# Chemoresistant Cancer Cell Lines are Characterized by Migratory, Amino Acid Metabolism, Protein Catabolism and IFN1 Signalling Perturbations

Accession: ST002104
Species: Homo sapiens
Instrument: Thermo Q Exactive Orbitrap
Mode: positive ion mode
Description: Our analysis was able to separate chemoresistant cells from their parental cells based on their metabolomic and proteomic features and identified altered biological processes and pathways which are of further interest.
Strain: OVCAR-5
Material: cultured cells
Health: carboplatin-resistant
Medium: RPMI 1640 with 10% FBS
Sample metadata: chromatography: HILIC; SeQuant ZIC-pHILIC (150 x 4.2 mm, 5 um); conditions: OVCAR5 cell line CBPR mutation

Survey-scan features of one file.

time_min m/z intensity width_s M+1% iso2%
15.66 896.285 8.0e5 6 - -
15.66 539.916 7.7e5 8 - -
15.66 217.999 6.2e5 11 - -
15.66 1199.747 5.7e5 10 - -
15.68 144.993 1.6e6 21 - -
15.68 198.085 1.2e6 12 - -
15.68 156.985 1.1e6 15 - -
15.68 363.244 8.8e5 16 - -
15.68 812.304 7.6e5 19 - -
15.68 1000.276 6.8e5 11 - -
15.68 572.852 6.3e5 9 - -
15.68 346.931 5.8e5 13 - -
15.70 633.850 2.0e6 32 - -
15.70 169.949 1.6e6 42 - -
15.70 145.003 9.7e5 7 - -
15.70 958.785 8.5e5 14 - -
15.70 265.960 7.3e5 9 - -
15.70 548.821 6.3e5 6 - -
15.70 665.820 5.6e5 13 - -
15.71 769.811 2.6e6 30 - -
15.71 331.932 1.4e6 10 - -
15.71 144.992 1.4e6 11 - -
15.71 571.851 9.5e5 35 - -
15.71 425.868 8.9e5 36 - -
15.71 86.536 7.5e5 17 - -
15.71 328.842 6.4e5 15 - -
15.71 144.936 6.1e5 19 - -
15.71 171.149 5.8e5 17 - -
15.71 241.881 5.7e5 15 - -
15.73 658.775 1.2e6 29 - -
15.73 696.814 7.6e5 5 - -
15.74 1010.768 3.0e6 28 - -
15.74 601.847 1.6e6 16 - -
15.74 341.886 1.4e6 36 - -
15.74 843.303 1.1e6 28 - -
15.74 720.775 1.0e6 32 - -
15.74 823.796 7.8e5 27 - -
15.74 874.803 6.6e5 10 - -
15.74 351.273 5.5e5 5 - -
15.76 727.821 2.7e6 26 - -
15.76 154.947 1.6e6 39 - -
15.76 373.734 1.1e6 37 - -
15.76 780.829 9.7e5 28 - -
15.76 128.914 9.1e5 7 - -
15.76 1167.741 8.6e5 25 - -
15.76 466.887 7.3e5 36 - -
15.76 380.926 6.2e5 34 - -
15.77 486.838 3.2e6 33 - -
15.77 926.785 2.9e6 30 - -
15.77 590.857 1.8e6 26 - -
15.77 487.869 1.5e6 30 - -
15.77 147.998 1.5e6 47 - -
15.77 863.815 1.3e6 31 - -
15.77 1221.725 1.3e6 30 - -
15.77 276.915 1.0e6 37 - -
15.77 664.350 9.9e5 25 - -
15.77 347.958 8.6e5 15 - -
15.77 770.313 7.8e5 12 - -
15.77 1209.731 7.7e5 24 - -
15.77 160.181 6.1e5 19 - -
15.79 152.948 3.6e6 34 - -
15.79 915.795 2.7e6 29 - -
15.79 621.856 2.4e6 28 - -
15.79 760.792 2.3e6 27 - -
15.79 928.756 1.5e6 26 - -
15.79 759.322 1.3e6 24 - -
15.79 398.885 1.3e6 31 - -
15.79 1041.767 1.3e6 30 - -
15.79 209.973 7.2e5 24 - -
15.80 530.828 3.4e6 31 - -
15.80 614.810 2.8e6 32 - -
15.80 1094.750 2.5e6 26 - -
15.80 128.970 2.4e6 7 - -
15.80 319.903 2.0e6 34 - -
15.80 1053.761 1.7e6 27 - -
15.80 1189.724 1.6e6 24 - -
15.80 790.323 1.4e6 32 - -
15.80 885.295 1.2e6 23 - -
15.80 948.782 1.1e6 15 - -
15.80 320.905 1.1e6 39 - -
15.80 634.852 9.5e5 31 - -
15.80 1180.705 8.5e5 24 - -
15.80 466.842 6.6e5 19 - -
15.80 1251.723 6.5e5 15 - -
15.80 296.936 6.0e5 20 - -
15.82 128.943 2.3e6 21 - -
15.82 1137.745 1.6e6 29 - -
15.82 1200.720 1.3e6 24 - -
15.82 443.905 9.9e5 32 - -
15.82 1179.236 8.3e5 4 - -
15.82 342.886 7.8e5 45 - -
15.82 664.848 7.3e5 6 - -
15.82 274.897 7.0e5 48 - -
15.82 253.932 7.0e5 18 - -
15.82 415.223 6.9e5 5 - -
15.82 950.738 5.8e5 14 - -
15.83 1198.743 2.9e6 28 - -
15.83 130.958 2.8e6 59 - -
15.83 192.033 2.0e6 27 - -
15.83 465.886 1.5e6 31 - -
15.83 980.266 6.2e5 6 - -
15.83 104.008 6.1e5 52 - -
15.85 105.042 2.8e6 67 - -
15.85 1147.732 1.7e6 26 - -
15.85 1125.749 1.6e6 24 - -
15.85 706.840 7.9e5 7 - -
15.85 212.033 6.5e5 14 - -
15.86 873.803 3.3e6 25 - -
15.86 990.758 2.7e6 31 - -
15.86 999.777 2.1e6 28 - -
15.86 1021.758 2.1e6 23 - -
15.86 937.775 2.1e6 27 - -
15.86 1242.705 1.9e6 27 - -
15.86 359.922 1.1e6 38 - -
15.86 170.950 1.1e6 40 - -
15.86 128.915 1.1e6 10 - -
15.86 403.886 1.0e6 42 - -
15.86 88.979 9.9e5 28 - -
15.86 804.755 9.7e5 31 - -
15.86 250.161 8.7e5 39 - -
15.88 831.812 3.6e6 27 20 -
15.88 1074.740 2.4e6 30 30 -
15.88 636.791 1.7e6 31 - -
15.88 844.774 1.2e6 31 - -
15.88 1053.261 1.2e6 24 - -
15.88 86.537 8.7e5 19 - -
15.88 488.870 7.2e5 29 - -
15.88 1169.710 6.1e5 20 - -
15.89 685.829 2.1e6 24 - -
15.89 297.922 2.0e6 36 - -
15.89 1063.749 1.9e6 24 - -
15.89 779.833 1.8e6 30 - -
15.89 979.766 1.7e6 18 - -
15.89 801.313 1.2e6 24 - -
15.89 161.128 1.1e6 17 - -
15.89 314.903 1.1e6 18 - -
15.89 1012.739 1.1e6 14 - -
15.89 916.294 1.1e6 5 - -
15.89 874.303 1.0e6 29 - -
15.89 927.286 9.8e5 14 - -
15.89 1262.714 9.7e5 25 - -
15.89 413.860 9.7e5 29 - -
15.89 382.879 7.4e5 29 - -
15.89 728.825 5.6e5 7 - -
15.89 107.642 5.6e5 29 - -
15.91 698.793 2.8e6 34 - -
15.91 1158.723 2.6e6 21 - -
15.91 782.774 1.5e6 28 - -
15.91 563.892 1.2e6 56 - -
15.91 98.311 7.8e5 30 - -
15.91 677.813 6.2e5 14 - -
15.92 1105.741 1.8e6 24 - -
15.92 1115.761 1.2e6 31 - -
15.92 550.871 1.1e6 37 - -
15.92 1011.266 9.5e5 25 - -
15.92 548.909 6.0e5 6 - -
15.94 643.838 2.5e6 16 - -
15.94 528.889 1.6e6 35 - -
15.94 675.340 1.0e6 25 - -
15.94 958.286 8.9e5 24 - -
15.94 360.923 8.1e5 31 - -
15.94 886.795 8.0e5 22 - -
15.94 896.287 7.4e5 20 - -
15.94 145.029 7.2e5 26 - -
15.94 572.852 6.3e5 16 - -
15.95 811.803 2.8e6 28 - -
15.95 895.784 2.5e6 26 - -
15.95 1231.714 1.5e6 22 - -
15.95 1032.760 1.4e6 22 - -
15.95 947.796 1.4e6 31 - -
15.95 655.832 1.2e6 16 - -
15.95 190.954 1.1e6 38 - -
15.95 1116.744 1.1e6 25 - -
15.95 802.815 1.1e6 20 - -
15.95 843.804 9.6e5 26 - -
15.95 169.980 7.0e5 36 - -
15.95 448.851 6.4e5 21 - -
15.97 853.793 2.7e6 28 - -
15.97 128.963 2.6e6 45 - -
15.97 957.785 2.5e6 24 - -
15.97 128.935 1.3e6 14 - -
15.97 748.331 1.3e6 27 - -
15.97 1032.770 1.2e6 14 - -
15.97 1138.739 1.2e6 21 - -
15.97 559.856 1.1e6 29 - -
15.97 706.340 1.1e6 29 - -
15.97 969.276 1.1e6 30 - -
15.97 938.277 9.3e5 17 - -
15.97 1222.719 9.3e5 26 - -
15.97 875.775 9.0e5 11 - -
15.97 927.789 8.0e5 19 - -
15.97 970.779 7.6e5 26 - -
15.97 759.823 7.5e5 11 - -
15.97 623.828 7.4e5 19 - -
15.97 404.887 7.0e5 32 - -
15.97 874.804 6.8e5 12 - -
15.97 1034.725 5.9e5 8 - -
15.97 778.902 5.7e5 9 - -
15.98 674.838 3.4e6 30 21 -
15.98 527.887 2.9e6 38 - -
